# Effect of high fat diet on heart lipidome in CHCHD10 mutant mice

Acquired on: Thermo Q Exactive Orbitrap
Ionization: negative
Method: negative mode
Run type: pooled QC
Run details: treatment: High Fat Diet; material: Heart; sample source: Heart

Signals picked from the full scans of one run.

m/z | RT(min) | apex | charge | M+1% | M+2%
821.4959 | 22.17 | 9.7e4 | - | - | -
1099.7790 | 22.17 | 8.4e4 | 1 | 104 | 68
212.8495 | 22.17 | 8.3e4 | - | - | -
760.6079 | 22.19 | 4.9e5 | - | - | -
784.6229 | 22.19 | 3.9e5 | 1 | 57 | -
715.6202 | 22.19 | 3.8e5 | 1 | 42 | -
688.6025 | 22.19 | 2.0e5 | 1 | 54 | -
1367.9024 | 22.21 | 2.8e5 | 1 | 93 | 40
907.6765 | 22.21 | 1.1e5 | - | - | -
735.6274 | 22.21 | 1.1e5 | - | - | -
890.6859 | 22.22 | 5.3e5 | 1 | 64 | 18
758.6069 | 22.22 | 3.6e5 | - | - | -
1494.9516 | 22.22 | 3.5e5 | - | - | -
1304.1965 | 22.22 | 1.4e5 | 1 | 113 | 76
762.6149 | 22.22 | 1.0e5 | - | - | -
698.6304 | 22.22 | 5.3e5 | 1 | 48 | -
932.7761 | 22.22 | 2.4e5 | 1 | 70 | -
745.4632 | 22.22 | 1.5e5 | 1 | 57 | 82
667.5485 | 22.22 | 1.4e5 | - | - | -
718.5755 | 22.22 | 1.2e5 | 1 | 44 | -
834.6380 | 22.22 | 1.1e5 | - | - | -
654.6036 | 22.22 | 1.0e5 | - | - | -
858.7036 | 22.22 | 9.9e4 | - | - | -
916.7017 | 22.23 | 4.0e5 | 1 | 75 | 19
807.6831 | 22.23 | 2.6e5 | 1 | 68 | 14
946.7907 | 22.23 | 2.1e5 | - | - | -
667.6663 | 22.23 | 2.0e5 | - | - | -
667.6547 | 22.23 | 2.0e5 | - | - | -
728.6419 | 22.23 | 1.5e5 | - | - | -
765.5215 | 22.23 | 1.4e5 | - | - | -
676.6245 | 22.23 | 1.2e5 | - | - | -
781.4399 | 22.23 | 1.2e5 | - | - | -
761.5265 | 22.23 | 1.1e5 | - | - | -
379.1553 | 22.23 | 9.0e4 | - | - | -
718.6371 | 22.24 | 2.1e5 | 1 | 44 | -
798.4801 | 22.24 | 1.4e5 | - | - | -
1085.7801 | 22.24 | 1.4e5 | 1 | 93 | -
1278.1810 | 22.24 | 1.2e5 | 1 | 109 | 74
871.7077 | 22.24 | 1.0e5 | - | - | -
759.6104 | 22.26 | 1.9e5 | - | - | -
748.4022 | 22.26 | 1.3e5 | - | - | -
795.4807 | 22.26 | 1.2e5 | - | - | -
796.4799 | 22.26 | 1.2e5 | - | - | -
797.4816 | 22.26 | 1.0e5 | - | - | -
889.7290 | 22.26 | 9.9e4 | - | - | -
780.5820 | 22.27 | 9.1e5 | 1 | 55 | 19
1565.9600 | 22.27 | 4.5e5 | 1 | 59 | 27
761.6116 | 22.27 | 2.5e5 | - | - | -
1030.7848 | 22.27 | 2.3e5 | - | - | -
624.5935 | 22.27 | 1.9e5 | 1 | 42 | -
960.8048 | 22.27 | 1.7e5 | 1 | 63 | -
947.7936 | 22.27 | 1.6e5 | 1 | 45 | -
904.7126 | 22.27 | 1.2e5 | 1 | 78 | -
783.4377 | 22.27 | 1.1e5 | - | - | -
667.0589 | 22.27 | 9.1e4 | - | - | -
1418.9205 | 22.27 | 8.9e4 | - | - | -
918.7590 | 22.27 | 8.5e4 | - | - | -
734.5921 | 22.28 | 8.0e5 | 1 | 52 | 11
1493.9482 | 22.28 | 4.1e5 | - | - | -
786.6367 | 22.28 | 2.6e5 | 1 | 57 | -
870.7042 | 22.28 | 1.3e5 | - | - | -
1004.7697 | 22.28 | 4.2e5 | 1 | 51 | -
650.6099 | 22.29 | 2.5e5 | 1 | 46 | -
1031.7888 | 22.29 | 1.7e5 | 1 | 49 | -
887.7235 | 22.30 | 6.9e5 | 1 | 54 | -
666.5455 | 22.30 | 2.0e5 | - | - | -
955.7104 | 22.30 | 1.0e5 | - | - | -
1417.9163 | 22.30 | 8.9e4 | - | - | -
1393.9173 | 22.33 | 4.4e5 | - | - | -
1441.9131 | 22.34 | 8.2e4 | 1 | 88 | -
1569.9784 | 22.35 | 9.9e4 | 1 | 97 | 58
1419.9340 | 22.35 | 5.6e5 | 1 | 84 | -
1394.9209 | 22.35 | 3.7e5 | - | - | -
1530.9250 | 22.36 | 1.6e5 | 1 | 76 | 52
1552.9079 | 22.36 | 1.3e5 | 1 | 92 | 55
1541.9499 | 22.36 | 9.5e4 | 1 | 98 | -
1491.9287 | 22.36 | 8.6e4 | 1 | 97 | -
1467.9292 | 22.37 | 9.0e5 | 1 | 86 | -
980.7694 | 22.37 | 2.2e5 | 1 | 56 | 20
1006.7819 | 22.37 | 1.5e5 | 1 | 80 | 20
1061.7797 | 22.37 | 1.1e5 | - | - | -
1012.7704 | 22.38 | 7.1e5 | 1 | 57 | 23
1011.7639 | 22.38 | 5.7e5 | - | - | -
1535.9239 | 22.38 | 1.3e5 | 1 | 92 | 39
696.9929 | 22.38 | 8.3e4 | - | - | -
828.6494 | 22.42 | 4.4e5 | 1 | 57 | 15
696.6426 | 22.42 | 2.0e5 | 1 | 15 | -
793.6567 | 22.42 | 1.4e5 | 1 | 63 | -
985.7477 | 22.43 | 3.0e5 | 1 | 64 | 23
723.6259 | 22.43 | 2.1e5 | 1 | 45 | -
1580.9356 | 22.43 | 1.4e5 | 1 | 82 | 44
1195.8145 | 22.43 | 1.0e5 | 1 | 68 | -
407.2818 | 22.43 | 1.0e5 | 1 | 33 | -
1028.7705 | 22.43 | 9.7e4 | - | - | -
738.6622 | 22.43 | 8.6e4 | - | - | -
707.6388 | 22.45 | 4.6e5 | 1 | 26 | -
374.2452 | 22.45 | 8.7e4 | - | - | -
1533.9215 | 22.45 | 1.6e5 | 1 | 87 | -
1585.9349 | 22.46 | 1.5e5 | 1 | 61 | 29
706.6355 | 22.47 | 9.1e5 | - | - | -
